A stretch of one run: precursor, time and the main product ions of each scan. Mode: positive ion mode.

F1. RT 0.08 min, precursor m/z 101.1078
{"mass_to_charge": [101.1050,60.0462,59.0634,60.0859,82.9974,56.0641], "relInt": [1000,877,678,61,54,44]}

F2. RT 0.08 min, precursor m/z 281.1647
{"mass_to_charge": [151.0273,150.0261,149.0227,281.1633,207.0901,206.0872,205.0834,122.0326,123.0330], "relInt": [1000,729,527,268,186,88,51,43,31]}

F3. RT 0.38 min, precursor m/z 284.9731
{"mass_to_charge": [284.9711,202.9680,225.0341,203.0637,120.9653,104.9914,135.0028,203.0048,186.9953,226.0218], "relInt": [1000,831,781,409,407,282,123,37,31,28]}

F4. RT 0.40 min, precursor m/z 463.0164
{"mass_to_charge": [299.0065,463.0218,135.0014,207.1080,275.0621,299.1227,381.0846,301.1389,233.0757,299.0783,405.2027,217.0783,403.1416,217.0066,381.1298,381.1851,227.0940,283.0746,186.9939,283.1489,391.1617,283.1142], "relInt": [1000,583,570,277,196,150,149,144,144,126,120,106,73,71,53,52,52,48,48,47,45,45]}

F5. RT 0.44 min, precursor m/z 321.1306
{"mass_to_charge": [321.1315,280.0424,235.0320,303.2340,239.0851,140.9906,286.1729,272.1171,254.1128,303.1344,157.0886,303.1128,239.1310,286.2070,59.0614,194.1246,187.0552,303.1893,304.1444,279.0464,219.1703,177.1352], "relInt": [1000,31,26,24,15,11,10,9,9,9,8,8,8,8,8,7,7,6,6,6,6,6]}

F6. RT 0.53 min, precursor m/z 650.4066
{"mass_to_charge": [650.4059,219.1730,415.2105,119.0843], "relInt": [1000,593,158,40]}

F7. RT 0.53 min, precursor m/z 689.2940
{"mass_to_charge": [437.1944,409.1627,416.2153,433.2357,415.2146,432.2400,243.0580,411.1702,439.2031,453.1627,410.1592,275.2702,119.0849,657.2521,275.1850,410.1839,274.2676,672.4149,627.2175,274.1785], "relInt": [1000,644,229,203,181,118,107,97,65,63,54,54,44,41,40,38,36,35,34,31]}

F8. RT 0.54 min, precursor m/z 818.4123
{"mass_to_charge": [415.2117,432.2386,818.4130,387.1804,404.2078,119.0848,281.1383], "relInt": [1000,546,313,283,192,98,55]}

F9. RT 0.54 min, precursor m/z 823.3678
{"mass_to_charge": [437.1939,823.3680,409.1629], "relInt": [1000,314,243]}

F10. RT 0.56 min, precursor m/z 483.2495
{"mass_to_charge": [483.2483,415.2097,69.0460,119.0844,135.0793,281.1385,423.2267,465.3429,448.3464,295.1213], "relInt": [1000,319,259,105,29,18,15,13,13,10]}

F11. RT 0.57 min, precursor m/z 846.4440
{"mass_to_charge": [415.2110,432.2371,846.4424,281.1381,119.0847,135.0796,397.2021,295.1179], "relInt": [1000,546,189,151,142,65,58,53]}

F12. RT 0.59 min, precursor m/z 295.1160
{"mass_to_charge": [277.2174,133.0652,295.1192,249.2227,149.0239,277.1086,239.1352,105.0697,162.0990,97.0295,161.1339,277.1265,241.2006,278.1779,109.1061,151.0782,127.0425,159.1146,211.1176,193.1284,193.1552,133.1005], "relInt": [1000,745,497,185,175,135,130,115,96,84,82,80,75,60,56,55,54,53,52,50,50,48]}

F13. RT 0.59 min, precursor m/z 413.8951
{"mass_to_charge": [397.2678,88.1130,397.1857,209.0791,361.2757,102.1280,379.2441,379.2943,397.2430,119.0827,341.2000,329.2520,129.0992,255.1206,379.2715,379.3264,365.2071,133.0679,249.1514,175.0910,379.2123,378.2921], "relInt": [1000,915,800,677,508,456,442,423,333,255,247,243,228,214,195,195,192,174,158,133,130,130]}

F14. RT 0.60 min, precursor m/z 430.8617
{"mass_to_charge": [297.1322,133.0644,279.1248,414.1993,415.2115,413.1945,119.0854,129.0543,151.0730,396.1895,135.0825], "relInt": [1000,959,221,148,85,77,69,50,41,34,30]}

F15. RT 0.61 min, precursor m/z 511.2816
{"mass_to_charge": [511.2778,97.0760,476.3501,451.2444,494.3506,494.2362,453.1624], "relInt": [1000,943,57,49,44,44,42]}

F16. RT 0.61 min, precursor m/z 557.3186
{"mass_to_charge": [143.1536,143.1177,437.1917,557.3193,497.1972,522.3521,142.1304,125.1084,497.2342,372.2183,498.1927,279.1638], "relInt": [1000,697,437,283,221,70,52,48,48,47,41,38]}

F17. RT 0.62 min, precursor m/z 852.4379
{"mass_to_charge": [437.1927,438.1973], "relInt": [1000,979]}

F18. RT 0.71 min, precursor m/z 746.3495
{"mass_to_charge": [415.2119,432.2381,119.0852,746.3572,281.1378], "relInt": [1000,555,105,85,52]}

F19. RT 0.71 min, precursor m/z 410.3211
{"mass_to_charge": [357.2782,410.3269,375.2919,393.3203,195.1232,339.2701,321.2590,275.2023,215.1821], "relInt": [1000,464,130,121,91,83,38,34,30]}

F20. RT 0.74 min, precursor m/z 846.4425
{"mass_to_charge": [415.2107,432.2376,846.4423,119.0853,281.1384,135.0801,397.2013], "relInt": [1000,400,169,116,100,41,32]}

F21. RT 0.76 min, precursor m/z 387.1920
{"mass_to_charge": [331.1311,387.1942,175.0145,370.1871,314.1231,275.0680,231.0771,313.1213,227.0463], "relInt": [1000,980,354,177,117,107,59,35,33]}

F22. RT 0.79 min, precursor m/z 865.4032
{"mass_to_charge": [451.2098,865.4127,437.1933], "relInt": [1000,417,177]}

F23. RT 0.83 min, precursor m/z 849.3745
{"mass_to_charge": [435.1762,437.1931,417.2162,416.2146,418.2201,415.2115,434.2446,433.2423,435.2415,119.0858,432.2386,282.1394,120.0885,435.3055], "relInt": [1000,996,509,477,237,229,150,147,119,77,63,36,36,30]}

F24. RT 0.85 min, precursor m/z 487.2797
{"mass_to_charge": [487.2799,59.0622,88.1134,469.3298,119.0852,427.2195,452.3393,470.3487,434.3421,73.0778,71.0617], "relInt": [1000,106,18,11,10,9,6,5,5,5,5]}

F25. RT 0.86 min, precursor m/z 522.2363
{"mass_to_charge": [449.1500,393.0872,522.2385,505.2159,337.0245,260.9924,437.1941], "relInt": [1000,378,221,108,92,44,33]}

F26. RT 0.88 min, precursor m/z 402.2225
{"mass_to_charge": [133.0647,251.1283,385.2026,402.2271,235.1331,171.1161,339.1964,367.1907], "relInt": [1000,698,263,138,51,37,36,30]}

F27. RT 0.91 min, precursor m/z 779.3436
{"mass_to_charge": [437.1931,365.1355,779.3414], "relInt": [1000,809,352]}

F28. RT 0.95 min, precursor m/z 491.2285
{"mass_to_charge": [491.2299,59.0621,432.2200,455.3563,323.2801,473.3705,431.2526,473.3510,437.3427,403.3607,285.2464,283.0892,435.2363,473.3860,456.3579,413.3227,377.2606,456.2354,104.1068,414.2047,280.1295,343.2568], "relInt": [1000,151,89,39,34,33,32,31,26,21,19,19,17,16,15,14,13,13,13,12,11,11]}

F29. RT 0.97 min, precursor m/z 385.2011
{"mass_to_charge": [133.0646,251.1270,385.2002,367.1944,235.1264,350.2780,105.0703,332.2659], "relInt": [1000,533,187,59,49,42,40,38]}

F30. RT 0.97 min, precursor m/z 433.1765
{"mass_to_charge": [416.2165,119.0852,120.0889,282.1432,135.0800,433.1724,281.1381,133.0648,136.0837,134.0681], "relInt": [1000,323,146,143,113,95,83,83,65,43]}

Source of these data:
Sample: run type: pooled QC; method: QTOF positive mode
Project: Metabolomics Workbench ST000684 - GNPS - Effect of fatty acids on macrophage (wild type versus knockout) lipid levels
